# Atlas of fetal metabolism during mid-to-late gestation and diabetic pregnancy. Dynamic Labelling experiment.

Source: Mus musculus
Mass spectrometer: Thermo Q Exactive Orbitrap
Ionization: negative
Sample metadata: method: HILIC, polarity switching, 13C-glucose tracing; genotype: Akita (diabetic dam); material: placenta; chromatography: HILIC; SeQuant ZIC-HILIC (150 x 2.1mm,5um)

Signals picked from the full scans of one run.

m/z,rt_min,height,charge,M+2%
176.082,15.91,1.3e4,-,-
536.783,15.91,1.1e4,-,-
84.027,15.91,8.3e3,-,-
94.982,15.96,2.1e4,-,-
454.836,15.96,1.9e4,-,-
218.067,15.96,1.2e4,-,-
192.077,15.96,9.2e3,-,-
183.101,16.02,1.2e4,-,-
174.077,16.02,1.1e4,-,-
492.791,16.02,1.1e4,-,-
262.144,16.02,1.1e4,-,-
281.150,16.02,1.0e4,-,-
229.071,16.02,9.9e3,-,-
255.099,16.02,8.7e3,-,-
520.808,16.07,1.8e4,-,-
224.082,16.07,1.2e4,-,-
168.080,16.07,9.9e3,-,-
110.071,16.07,9.6e3,-,-
139.974,16.13,1.1e4,-,-
162.956,16.18,1.9e4,-,-
152.001,16.18,1.1e4,-,-
276.943,16.18,1.0e4,-,-
226.108,16.18,9.0e3,-,-
154.049,16.23,9.2e3,-,-
99.007,16.29,8.3e3,-,-
536.783,16.34,8.9e3,-,-
200.172,16.34,8.4e3,-,-
167.052,16.40,1.1e4,-,-
116.070,16.40,1.1e4,-,-
172.991,16.40,9.9e3,-,-
139.013,16.40,9.2e3,-,-
135.080,16.40,8.2e3,-,-
412.861,16.45,1.2e4,-,-
142.086,16.45,1.0e4,-,-
94.976,16.51,2.1e4,-,-
205.159,16.51,1.2e4,-,-
221.081,16.56,1.2e4,-,-
230.103,16.56,1.1e4,-,-
125.023,16.56,9.2e3,-,-
84.027,16.62,1.2e4,-,-
